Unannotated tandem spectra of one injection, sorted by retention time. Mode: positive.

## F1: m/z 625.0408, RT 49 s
Peak	peak_mz	Abund [%]
1	475.9937	2
2	477.9890	4
3	540.0065	10
4	558.0170	3
5	622.0286	100
6	623.0319	18

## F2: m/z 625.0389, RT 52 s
Peak	peak_mz	Abund [%]
1	393.9710	2
2	475.9930	2
3	477.9885	5
4	540.0061	11
5	558.0166	4
6	622.0289	100
7	623.0313	18

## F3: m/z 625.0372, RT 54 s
Peak	peak_mz	Abund [%]
1	475.9937	2
2	477.9892	4
3	540.0062	10
4	558.0160	4
5	622.0289	100
6	623.0319	18

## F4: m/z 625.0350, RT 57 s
Peak	peak_mz	Abund [%]
1	477.9893	4
2	540.0056	10
3	558.0170	4
4	622.0286	100
5	623.0320	18

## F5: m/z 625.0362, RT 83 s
Peak	peak_mz	Abund [%]
1	393.9708	2
2	475.9930	2
3	477.9889	4
4	540.0063	11
5	558.0170	4
6	622.0290	100
7	623.0315	18

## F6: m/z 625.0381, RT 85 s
Peak	peak_mz	Abund [%]
1	393.9713	2
2	455.9881	2
3	475.9925	2
4	477.9887	4
5	540.0055	11
6	558.0171	4
7	622.0289	100
8	623.0319	18

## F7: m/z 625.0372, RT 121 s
Peak	peak_mz	Abund [%]
1	477.9886	4
2	540.0068	10
3	558.0161	4
4	622.0291	100
5	623.0323	18

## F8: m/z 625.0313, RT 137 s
Peak	peak_mz	Abund [%]
1	475.9941	2
2	477.9896	4
3	540.0060	10
4	558.0165	3
5	622.0286	100
6	623.0312	18

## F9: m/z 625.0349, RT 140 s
Peak	peak_mz	Abund [%]
1	475.9944	2
2	477.9897	4
3	540.0060	10
4	558.0176	3
5	622.0291	100
6	623.0321	18

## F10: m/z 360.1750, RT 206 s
Peak	peak_mz	Abund [%]
1	99.0452	27
2	297.4886	28
3	357.6726	39
4	360.1755	100

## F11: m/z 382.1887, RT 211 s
Peak	peak_mz	Abund [%]
1	89.0613	13
2	99.0432	14
3	313.2050	18
4	382.1882	100

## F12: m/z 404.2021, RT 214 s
Peak	peak_mz	Abund [%]
1	277.0941	6
2	303.1419	12
3	305.1614	8
4	347.1693	10
5	391.1918	12
6	393.2110	8
7	401.1955	18
8	401.6949	22
9	404.2018	100

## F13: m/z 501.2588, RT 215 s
Peak	peak_mz	Abund [%]
1	89.0590	5
2	133.0857	7
3	217.1061	4
4	243.1181	4
5	251.0810	4
6	261.1309	4
7	305.1564	5
8	349.1808	4
9	393.2107	11
10	437.2329	5
11	459.2094	4
12	476.2355	6
13	476.7393	4
14	477.2415	6
15	498.2507	59
16	498.7525	48
17	499.2551	17
18	501.2592	100

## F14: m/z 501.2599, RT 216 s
Peak	peak_mz	Abund [%]
1	89.0608	6
2	133.0857	11
3	217.1071	5
4	233.0686	5
5	251.0821	6
6	261.1282	4
7	277.0941	6
8	305.1581	10
9	349.1871	7
10	393.2165	5
11	437.2376	5
12	476.2354	5
13	476.7425	6
14	477.2400	5
15	498.2484	38
16	498.7565	27
17	499.2508	21
18	501.2592	100

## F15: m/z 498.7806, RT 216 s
Peak	peak_mz	Abund [%]
1	89.0607	47
2	111.0432	53
3	131.0683	48
4	133.0857	100
5	155.0701	44
6	173.0751	40
7	199.0969	49
8	217.1099	55
9	305.1550	58
10	349.1829	38
11	393.2090	58
12	437.2502	37
13	476.2342	58
14	476.7334	44

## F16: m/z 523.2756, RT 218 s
Peak	peak_mz	Abund [%]
1	89.0597	8
2	133.0849	7
3	155.0740	3
4	217.1080	3
5	251.0787	3
6	261.1303	5
7	277.0936	3
8	305.1544	4
9	321.1244	3
10	349.1831	5
11	393.2107	4
12	498.2478	5
13	498.7571	4
14	520.2648	47
15	520.7673	49
16	521.2675	16
17	521.7656	8
18	523.2726	100

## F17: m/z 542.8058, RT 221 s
Peak	peak_mz	Abund [%]
1	89.0610	59
2	105.0326	33
3	133.0854	88
4	155.0706	23
5	177.1143	28
6	195.1244	26
7	217.1063	28
8	230.0697	92
9	261.1292	49
10	267.0552	29
11	285.0665	32
12	305.1560	47
13	331.1724	21
14	337.1016	37
15	349.1853	48
16	393.2074	100
17	437.2373	51
18	520.2648	45

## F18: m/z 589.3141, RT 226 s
Peak	peak_mz	Abund [%]
1	89.0588	6
2	133.0850	7
3	155.0705	2
4	177.1129	1
5	217.1048	2
6	261.1300	2
7	287.1472	1
8	305.1563	4
9	349.1799	3
10	393.2087	4
11	437.2408	3
12	481.2607	1
13	564.2891	3
14	586.3027	38
15	586.8041	23
16	587.3092	9
17	587.8076	4
18	589.3129	100

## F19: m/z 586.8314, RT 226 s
Peak	peak_mz	Abund [%]
1	89.0604	85
2	111.0432	17
3	133.0859	100
4	155.0701	29
5	173.0794	24
6	177.1137	29
7	217.1035	35
8	243.1207	24
9	261.1297	30
10	305.1566	56
11	331.1737	18
12	349.1836	42
13	393.2099	71
14	437.2355	61
15	481.2625	38
16	558.0170	17
17	564.2894	29
18	565.2903	29

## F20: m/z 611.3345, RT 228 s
Peak	peak_mz	Abund [%]
1	89.0598	14
2	111.0420	3
3	133.0854	20
4	137.0625	4
5	155.0707	5
6	177.1126	7
7	243.1208	4
8	261.1291	6
9	305.1587	6
10	349.1812	8
11	393.2093	10
12	437.2364	8
13	481.2637	5
14	586.3038	4
15	608.3165	100
16	608.8179	57
17	609.3180	28
18	609.8239	5

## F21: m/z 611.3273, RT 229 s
Peak	peak_mz	Abund [%]
1	89.0596	6
2	111.0441	2
3	133.0858	9
4	155.0715	2
5	177.1127	3
6	217.1041	2
7	261.1291	3
8	305.1578	3
9	349.1849	3
10	393.2090	3
11	437.2343	4
12	481.2611	4
13	586.3062	2
14	608.3164	33
15	608.8176	22
16	609.3165	12
17	609.8215	3
18	611.3246	100

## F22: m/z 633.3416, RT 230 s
Peak	peak_mz	Abund [%]
1	89.0604	5
2	133.0854	7
3	155.0724	1
4	177.1113	3
5	217.1030	2
6	261.1273	2
7	305.1576	3
8	349.1827	3
9	393.2098	3
10	437.2349	5
11	481.2679	3
12	608.3213	1
13	609.3148	1
14	630.3292	34
15	630.8318	20
16	631.3318	8
17	631.8365	3
18	633.3383	100

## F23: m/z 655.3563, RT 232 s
Peak	peak_mz	Abund [%]
1	89.0595	3
2	133.0853	7
3	177.1107	3
4	217.1030	1
5	261.1325	2
6	287.1491	1
7	331.1745	2
8	349.1834	2
9	393.2094	2
10	437.2362	4
11	481.2645	3
12	525.2838	2
13	630.3326	2
14	652.3417	32
15	652.8442	18
16	653.3448	8
17	653.8485	3
18	655.3521	100

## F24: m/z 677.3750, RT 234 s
Peak	peak_mz	Abund [%]
1	89.0592	17
2	133.0860	26
3	155.0717	5
4	177.1120	12
5	217.1007	5
6	261.1288	9
7	305.1558	7
8	349.1834	11
9	375.2038	5
10	393.2082	15
11	419.2245	5
12	437.2371	9
13	481.2619	16
14	525.2876	8
15	674.3556	100
16	674.8558	57
17	675.3578	29
18	675.8636	11

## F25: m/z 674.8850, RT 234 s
Peak	peak_mz	Abund [%]
1	87.0455	13
2	89.0600	44
3	111.0427	13
4	133.0854	100
5	155.0683	15
6	175.0969	11
7	177.1111	44
8	243.1202	11
9	261.1320	22
10	287.1450	11
11	305.1577	19
12	349.1852	21
13	393.2102	24
14	437.2354	32
15	438.2385	11
16	481.2587	35
17	525.2869	21
18	569.3136	10

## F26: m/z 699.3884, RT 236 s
Peak	peak_mz	Abund [%]
1	89.0606	14
2	133.0854	35
3	134.0908	4
4	177.1103	8
5	217.1045	6
6	261.1313	9
7	305.1530	8
8	349.1814	8
9	375.2033	4
10	393.2060	10
11	437.2368	13
12	481.2645	12
13	525.2856	10
14	674.3554	4
15	696.3671	100
16	696.8694	66
17	697.3711	28
18	697.8647	7

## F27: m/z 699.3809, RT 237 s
Peak	peak_mz	Abund [%]
1	89.0600	7
2	133.0854	11
3	155.0688	2
4	177.1122	3
5	217.1045	1
6	243.1205	2
7	261.1294	2
8	305.1541	3
9	349.1831	5
10	393.2125	4
11	437.2375	3
12	481.2599	4
13	525.2839	3
14	696.3698	27
15	696.8719	18
16	697.3719	9
17	697.8765	3
18	699.3771	100

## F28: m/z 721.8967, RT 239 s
Peak	peak_mz	Abund [%]
1	89.0603	5
2	133.0855	17
3	177.1133	5
4	243.1205	3
5	305.1594	4
6	331.1753	3
7	349.1805	6
8	393.2082	7
9	437.2341	5
10	481.2614	8
11	525.2875	5
12	613.3519	3
13	718.3856	26
14	718.8847	22
15	719.3858	16
16	719.8903	5
17	720.3807	4
18	721.8922	100

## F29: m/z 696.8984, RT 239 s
Peak	peak_mz	Abund [%]
1	89.0610	56
2	133.0870	100
3	134.0883	10
4	137.0577	11
5	155.0705	15
6	177.1125	44
7	239.1505	8
8	243.1210	16
9	283.1771	12
10	287.1489	20
11	305.1612	11
12	375.2022	8
13	393.2103	16
14	437.2437	16
15	463.2517	8
16	481.2665	9
17	525.2828	12
18	569.3165	10

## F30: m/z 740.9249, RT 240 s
Peak	peak_mz	Abund [%]
1	87.0460	10
2	89.0613	42
3	133.0866	100
4	177.1108	37
5	178.1147	10
6	199.0899	11
7	243.1198	13
8	287.1492	11
9	305.1577	14
10	349.1891	20
11	375.2002	13
12	393.2108	16
13	437.2385	22
14	463.2560	11
15	481.2609	39
16	482.2719	11
17	525.2888	23
18	569.3157	32

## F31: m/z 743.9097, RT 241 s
Peak	peak_mz	Abund [%]
1	89.0612	10
2	133.0850	26
3	177.1111	5
4	287.1444	4
5	305.1607	5
6	349.1860	6
7	350.1861	3
8	375.1985	4
9	393.2097	5
10	437.2343	8
11	481.2621	8
12	525.2859	5
13	569.3130	5
14	740.3948	25
15	740.8990	26
16	741.3967	14
17	741.9038	5
18	743.9061	100

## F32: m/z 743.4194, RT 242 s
Peak	peak_mz	Abund [%]
1	89.0597	46
2	113.0590	12
3	133.0846	100
4	175.0969	11
5	177.1124	24
6	221.1381	9
7	243.1225	14
8	287.1487	16
9	349.1783	11
10	375.2056	10
11	393.2137	11
12	437.2354	14
13	481.2574	10
14	525.2893	11
15	740.4021	43
16	740.8943	54
17	741.3958	28
18	741.9053	13

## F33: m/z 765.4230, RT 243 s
Peak	peak_mz	Abund [%]
1	87.0461	3
2	89.0592	5
3	133.0853	19
4	177.1112	6
5	261.1300	3
6	331.1716	3
7	349.1820	3
8	393.2167	6
9	437.2323	4
10	481.2650	5
11	525.2798	5
12	569.3176	5
13	613.3400	3
14	754.9314	2
15	762.4118	19
16	762.9083	26
17	763.4119	13
18	765.4172	100

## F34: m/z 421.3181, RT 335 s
Peak	peak_mz	Abund [%]
1	209.1263	5
2	292.2031	6
3	293.1844	5
4	302.1850	4
5	331.2154	4
6	376.2598	100
7	377.2644	23
8	378.2656	4
9	394.2686	12

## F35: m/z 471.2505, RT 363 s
Peak	peak_mz	Abund [%]
1	190.9632	8
2	195.0021	15
3	210.9691	9
4	228.9806	11
5	246.9908	6
6	308.9443	10
7	311.2568	49
8	312.2632	8
9	351.2508	6
10	364.9706	8
11	391.1566	6
12	413.2060	12
13	429.1708	10
14	431.2163	85
15	432.2181	14
16	447.1823	100
17	448.1843	23
18	465.1919	14

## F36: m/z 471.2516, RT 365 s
Peak	peak_mz	Abund [%]
1	154.9418	8
2	195.0004	15
3	228.9786	12
4	308.9457	8
5	311.1914	5
6	311.2573	47
7	312.2576	7
8	329.1974	6
9	351.2523	6
10	364.9678	6
11	413.2057	15
12	429.1733	8
13	431.2172	100
14	432.2210	16
15	447.1825	95
16	448.1847	18
17	449.1880	6
18	465.1920	14

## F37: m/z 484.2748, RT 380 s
Peak	peak_mz	Abund [%]
1	69.0707	3
2	83.0868	3
3	98.9846	8
4	109.0980	3
5	135.1143	3
6	155.0095	11
7	219.2155	3
8	237.2189	3
9	311.2586	100
10	312.2233	3
11	312.2606	24
12	313.2635	3

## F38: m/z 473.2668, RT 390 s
Peak	peak_mz	Abund [%]
1	120.9651	10
2	136.9346	5
3	176.9915	6
4	195.0029	12
5	313.2720	47
6	314.2810	7
7	353.2627	6
8	415.2212	13
9	433.2313	100
10	434.2375	17
11	449.1941	11
12	467.2116	10

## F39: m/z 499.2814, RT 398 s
Peak	peak_mz	Abund [%]
1	120.9665	7
2	136.9299	3
3	172.9529	5
4	176.9902	5
5	195.0051	8
6	228.9781	7
7	308.9358	3
8	339.2260	5
9	339.2878	38
10	340.2955	7
11	379.2854	3
12	441.2411	9
13	457.2032	5
14	459.2479	100
15	460.2512	18
16	475.2135	52
17	476.2197	12
18	493.2229	4

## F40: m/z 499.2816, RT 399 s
Peak	peak_mz	Abund [%]
1	120.9662	3
2	190.9618	3
3	195.0025	9
4	210.9661	3
5	228.9795	3
6	339.2437	3
7	339.2899	35
8	340.2987	5
9	364.9684	3
10	379.2892	4
11	441.2370	10
12	457.2057	4
13	459.2487	100
14	460.2487	16
15	475.2138	36
16	476.2155	10
17	477.2180	3
18	493.2273	2

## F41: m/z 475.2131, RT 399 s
Peak	peak_mz	Abund [%]
1	83.0865	5
2	121.0988	3
3	135.1131	3
4	136.9284	3
5	149.1302	3
6	154.9436	4
7	155.0112	5
8	172.9563	3
9	190.9619	5
10	228.9786	4
11	265.2535	3
12	308.2947	30
13	339.2231	5
14	339.2896	100
15	475.2148	19

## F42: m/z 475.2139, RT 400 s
Peak	peak_mz	Abund [%]
1	155.0081	7
2	173.0228	5
3	190.9592	10
4	210.9662	6
5	228.9825	7
6	308.2923	24
7	339.2189	6
8	339.2877	100
9	475.2168	30

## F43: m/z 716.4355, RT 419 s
Peak	peak_mz	Abund [%]
1	133.0870	29
2	255.2315	100
3	256.2398	18
4	713.4182	35
5	713.9195	44
6	714.4156	13

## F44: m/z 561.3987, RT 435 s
Peak	peak_mz	Abund [%]
1	561.3987	100

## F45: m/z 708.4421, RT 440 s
Peak	peak_mz	Abund [%]
1	133.0865	15
2	164.9327	14
3	177.1122	24
4	283.2640	100
5	284.2677	16
6	437.2359	19
7	705.4191	23
8	705.9066	23
9	706.4182	30

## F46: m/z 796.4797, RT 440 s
Peak	peak_mz	Abund [%]
1	89.0603	8
2	133.0871	12
3	177.1127	6
4	283.2633	22
5	284.2659	15
6	307.2613	5
7	481.2656	10
8	793.4617	6
9	793.9692	10
10	794.4510	5
11	796.4786	100

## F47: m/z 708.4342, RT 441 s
Peak	peak_mz	Abund [%]
1	133.0844	7
2	155.0615	5
3	177.1132	7
4	283.2648	35
5	284.2675	7
6	309.2810	6
7	705.4154	9
8	705.9166	12
9	706.4171	11
10	708.4258	100

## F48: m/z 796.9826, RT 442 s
Peak	peak_mz	Abund [%]
1	89.0586	7
2	133.0853	16
3	177.1118	7
4	283.2635	53
5	284.2632	10
6	793.9649	6
7	794.4697	8
8	794.9740	5
9	796.9809	100

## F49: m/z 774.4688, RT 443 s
Peak	peak_mz	Abund [%]
1	89.0594	7
2	133.0846	10
3	177.1148	6
4	283.1989	4
5	283.2631	48
6	284.2600	5
7	309.2739	5
8	481.2659	5
9	771.4624	20
10	771.9655	12
11	772.4622	8
12	772.8019	4
13	774.4666	100

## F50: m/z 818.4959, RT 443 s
Peak	peak_mz	Abund [%]
1	89.0616	4
2	133.0864	20
3	177.1128	6
4	283.2634	41
5	284.2660	7
6	481.2593	4
7	815.4752	10
8	815.9747	11
9	816.4858	7
10	816.9755	4
11	818.4879	100

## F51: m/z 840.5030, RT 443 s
Peak	peak_mz	Abund [%]
1	89.0586	5
2	133.0844	8
3	177.1105	6
4	221.1387	6
5	283.1740	4
6	283.2641	47
7	284.2653	10
8	309.2811	5
9	393.2162	5
10	837.4991	17
11	838.0048	9
12	838.4991	5
13	840.5081	100

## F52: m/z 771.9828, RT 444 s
Peak	peak_mz	Abund [%]
1	89.0613	14
2	133.0852	22
3	177.1129	20
4	283.2636	100
5	284.2676	25
6	393.2123	9
7	525.3000	16
8	670.3922	8

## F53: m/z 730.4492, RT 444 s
Peak	peak_mz	Abund [%]
1	89.0592	8
2	133.0833	9
3	177.1128	4
4	243.1253	3
5	261.1316	2
6	283.2618	40
7	284.2676	11
8	309.2787	3
9	310.2807	2
10	479.2547	2
11	481.2602	4
12	664.4075	2
13	727.4321	19
14	727.9297	12
15	728.4332	4
16	728.9415	3
17	730.4408	100

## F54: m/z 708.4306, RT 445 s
Peak	peak_mz	Abund [%]
1	89.0573	3
2	133.0871	11
3	177.1097	3
4	283.2626	44
5	284.2673	5
6	309.2808	6
7	375.2027	3
8	393.2128	3
9	394.2195	2
10	481.2572	3
11	525.2943	3
12	705.4206	12
13	705.9127	8
14	706.4243	5
15	708.4281	100

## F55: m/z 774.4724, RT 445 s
Peak	peak_mz	Abund [%]
1	89.0579	3
2	99.0447	2
3	133.0843	7
4	177.1105	5
5	283.2635	44
6	284.2679	9
7	309.2574	2
8	437.2295	2
9	481.2655	2
10	525.2885	3
11	771.4554	8
12	771.9608	12
13	772.4619	5
14	774.4685	100

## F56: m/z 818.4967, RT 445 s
Peak	peak_mz	Abund [%]
1	89.0607	7
2	133.0857	12
3	177.1124	5
4	199.0938	3
5	283.2639	39
6	284.2662	7
7	305.1574	2
8	393.2014	3
9	481.2393	3
10	525.2884	4
11	526.2982	2
12	569.3253	2
13	685.3456	2
14	752.4625	2
15	815.4811	9
16	815.9813	12
17	816.4812	6
18	818.4904	100

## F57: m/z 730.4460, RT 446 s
Peak	peak_mz	Abund [%]
1	89.0603	5
2	133.0849	10
3	137.0591	2
4	177.1132	2
5	283.2621	42
6	284.2668	7
7	309.2809	3
8	311.2958	2
9	349.1771	2
10	437.2393	2
11	481.2624	4
12	525.2902	2
13	597.2970	2
14	727.4290	16
15	727.9339	10
16	728.4337	2
17	728.9307	4
18	730.4404	100

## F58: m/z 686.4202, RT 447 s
Peak	peak_mz	Abund [%]
1	89.0589	5
2	133.0833	6
3	166.0845	2
4	177.1149	3
5	283.2624	40
6	284.2683	6
7	285.2680	3
8	309.2814	3
9	310.2764	2
10	437.2296	3
11	582.2813	2
12	662.7045	2
13	683.3989	12
14	683.9065	6
15	684.0605	2
16	684.4086	5
17	686.4120	100

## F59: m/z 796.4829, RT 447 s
Peak	peak_mz	Abund [%]
1	89.0600	4
2	133.0858	14
3	137.0599	2
4	177.1116	5
5	283.2630	48
6	284.2676	11
7	309.2801	3
8	331.1749	2
9	437.2346	4
10	481.2622	4
11	525.2948	3
12	569.3146	2
13	663.3343	2
14	793.4722	11
15	793.9721	16
16	794.4710	8
17	794.9680	3
18	796.4790	100

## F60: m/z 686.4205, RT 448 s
Peak	peak_mz	Abund [%]
1	89.0612	5
2	133.0858	9
3	137.0603	3
4	155.0681	4
5	175.0975	2
6	177.1138	4
7	283.2627	51
8	284.2676	14
9	287.1524	3
10	309.2814	5
11	437.2439	3
12	553.2538	3
13	665.0711	2
14	683.4049	13
15	683.9005	15
16	684.4061	7
17	684.9075	4
18	686.4155	100

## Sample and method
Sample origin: Leptospira
Acquired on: maXis
Method: C18 LC-MS/MS positive mode, maXis
Medium: minimal medium
Strain: Manilae
Project: Leptospira-media-test
MassIVE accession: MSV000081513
